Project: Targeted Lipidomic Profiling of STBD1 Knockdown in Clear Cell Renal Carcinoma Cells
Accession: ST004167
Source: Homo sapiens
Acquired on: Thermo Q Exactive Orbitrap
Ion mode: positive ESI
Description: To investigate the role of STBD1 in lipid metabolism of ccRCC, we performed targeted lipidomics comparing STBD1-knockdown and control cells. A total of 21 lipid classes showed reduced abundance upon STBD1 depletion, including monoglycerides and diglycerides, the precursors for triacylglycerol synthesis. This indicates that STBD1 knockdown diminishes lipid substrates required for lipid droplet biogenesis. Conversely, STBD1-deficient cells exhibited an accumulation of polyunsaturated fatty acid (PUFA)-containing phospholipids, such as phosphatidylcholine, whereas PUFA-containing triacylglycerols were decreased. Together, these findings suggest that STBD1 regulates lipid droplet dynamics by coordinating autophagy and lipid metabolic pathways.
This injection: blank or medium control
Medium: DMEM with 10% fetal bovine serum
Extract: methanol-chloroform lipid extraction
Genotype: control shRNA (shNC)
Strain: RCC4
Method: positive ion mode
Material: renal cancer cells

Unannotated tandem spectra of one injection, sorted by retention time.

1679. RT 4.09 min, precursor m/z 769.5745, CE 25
M/Z,I(rel)
769.5739,999
463.3240,40
329.2447,36
300.9661,29
147.9356,26
552.0136,26
75.0377,24

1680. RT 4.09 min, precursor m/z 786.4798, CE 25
M/Z,I(rel)
88.1127,999
119.0860,41
184.0737,29
547.1612,29
293.7663,26
80.0164,21

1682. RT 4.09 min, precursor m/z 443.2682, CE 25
M/Z,I(rel)
341.2366,999
323.2272,273
443.2682,237
359.2468,191
397.2628,168
435.2421,134
289.2046,126
90.9773,120

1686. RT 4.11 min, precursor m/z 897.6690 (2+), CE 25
M/Z,I(rel)
97.4818,999
117.0915,781
115.0761,325
1629.8971,305
1034.6403,274
558.8759,269
85.0123,257
208.7837,247
95.8395,243
283.9680,221
76.6300,219

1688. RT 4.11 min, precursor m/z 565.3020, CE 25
M/Z,I(rel)
129.0545,999
111.0444,847
81.0541,787
200.0000,706
181.1761,694
303.1791,692
227.9527,672
118.0803,599
139.9958,591
96.9490,578

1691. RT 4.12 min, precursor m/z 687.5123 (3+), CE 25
M/Z,I(rel)
97.4823,999
175.1329,949
117.0914,927
75.2444,449
136.9397,447
456.4921,440
331.1602,422
249.0233,407
111.4918,403

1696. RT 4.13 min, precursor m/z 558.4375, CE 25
M/Z,I(rel)
558.4375,999
256.2635,564

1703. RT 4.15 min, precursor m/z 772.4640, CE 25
M/Z,I(rel)
119.0861,999
184.0731,255
703.8318,242
516.8545,225
288.9902,213
428.9375,206
182.8579,190

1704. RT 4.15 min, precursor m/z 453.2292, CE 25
M/Z,I(rel)
102.1283,999
316.8695,166
192.4707,106
412.0595,105
97.4809,101
105.8262,78

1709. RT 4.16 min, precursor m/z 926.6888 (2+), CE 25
M/Z,I(rel)
117.0914,999
175.1324,679
115.0756,549
87.0450,412
233.1750,348
99.0810,323
157.1223,261
108.0861,188
81.0704,174
101.0967,161
291.2164,131
97.4834,107
1530.7576,104
1004.3926,100
78.2035,100
144.3235,98
159.1359,92
137.1072,89

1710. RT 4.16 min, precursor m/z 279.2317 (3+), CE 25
M/Z,I(rel)
80.9485,999
279.2317,850
97.4840,331
121.1012,165
149.0239,135
133.1019,125
81.0705,120
90.9771,108
261.2227,100
243.2115,93
199.7920,85
123.1181,83
135.1164,83
104.0544,80
110.7182,78
185.1584,76
123.0805,73

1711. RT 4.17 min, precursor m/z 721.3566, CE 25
M/Z,I(rel)
721.3560,999
428.0520,50
178.0856,46
157.9225,40
133.0879,36

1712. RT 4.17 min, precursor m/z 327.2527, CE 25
M/Z,I(rel)
327.2525,999
127.1122,709
89.0605,681
109.1017,529
263.8175,429
161.8757,345
217.1954,336

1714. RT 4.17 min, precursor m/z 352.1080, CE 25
M/Z,I(rel)
102.1283,999
189.1985,107
137.1558,88

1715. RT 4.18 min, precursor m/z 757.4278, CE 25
M/Z,I(rel)
535.6697,999
296.9366,963
184.1124,895
114.9122,809
290.6821,797
88.8755,721

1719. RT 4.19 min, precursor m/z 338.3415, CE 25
M/Z,I(rel)
338.3410,999
97.1017,359
303.3044,290
83.0861,288
321.3142,247
135.1170,245
88.1127,241
109.1016,211
111.1169,204
114.0918,192
95.0864,190
149.1331,175
125.1318,157
191.1802,155
134.8792,148
121.1018,126
107.0870,121
148.1716,109

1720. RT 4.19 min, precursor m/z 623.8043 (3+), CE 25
M/Z,I(rel)
117.0912,999
175.1331,718
115.0757,468
233.1752,428
87.0448,401
97.4808,372
108.0862,332
101.0967,215
367.2680,193
1185.8987,162
483.3503,157
543.7400,154
157.1224,151
401.4931,151
790.0854,149
511.0353,148
1457.9722,142
645.1177,138

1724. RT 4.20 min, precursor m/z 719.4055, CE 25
M/Z,I(rel)
119.0859,999
120.0890,289
423.4344,153
116.9599,141
543.2635,139
523.5176,134
694.1138,133
528.8495,132
412.7058,130
225.1665,119
125.8928,108

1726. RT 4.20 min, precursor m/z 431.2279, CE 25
M/Z,I(rel)
363.0133,999
158.9642,999
94.0364,959
308.7681,907
148.9892,799
121.1521,759

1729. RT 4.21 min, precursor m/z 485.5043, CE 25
M/Z,I(rel)
256.2636,999
485.5044,165
228.2321,40
284.2950,32

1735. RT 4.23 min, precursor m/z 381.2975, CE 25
M/Z,I(rel)
381.2972,999
228.9580,277
223.7504,261
96.9313,234
94.0643,211

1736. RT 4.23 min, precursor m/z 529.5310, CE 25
M/Z,I(rel)
256.2635,999
284.2946,830
184.0727,201
104.1077,180
503.0155,99
169.1832,86
129.0595,74

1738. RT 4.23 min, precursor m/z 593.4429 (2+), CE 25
M/Z,I(rel)
580.6723,999
580.5747,713
89.0603,683
133.0859,620
97.4820,547
160.6422,420
664.3026,414
1145.8705,403
327.6161,328

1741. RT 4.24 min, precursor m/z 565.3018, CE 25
M/Z,I(rel)
129.0550,999
111.0442,891
303.1802,702
156.0939,527
503.9495,472
138.1741,390

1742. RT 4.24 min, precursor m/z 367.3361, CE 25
M/Z,I(rel)
367.3350,999
81.0705,348
193.2097,307
350.3275,294
104.9999,266

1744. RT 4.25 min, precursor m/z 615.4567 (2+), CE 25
M/Z,I(rel)
89.0603,999
133.0863,712
97.4810,376
1195.5691,369
581.0502,344
363.3092,326
246.8037,321
259.0065,320
122.0080,315
366.2563,308
505.0989,291
323.2800,290
137.6106,283
450.1694,282
282.8098,273

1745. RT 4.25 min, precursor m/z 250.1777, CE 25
M/Z,I(rel)
250.1781,999
241.9880,221
164.9306,112
247.9866,103

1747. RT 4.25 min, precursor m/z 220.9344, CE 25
M/Z,I(rel)
90.9771,999
97.4799,302
203.1433,140
149.2298,103
146.7197,100

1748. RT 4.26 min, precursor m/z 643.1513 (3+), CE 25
M/Z,I(rel)
117.0912,999
97.4853,644
97.4793,559
115.0757,528
175.1329,452
87.0447,335
486.1598,334
263.4526,328
279.4041,327
1464.5814,326
95.5121,318
268.1624,310
103.7272,301
105.2912,301
233.1748,299
178.0957,275
243.4866,260
96.2312,259

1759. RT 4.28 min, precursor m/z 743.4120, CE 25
M/Z,I(rel)
119.0859,999
326.8721,210
638.1384,174
330.9024,166
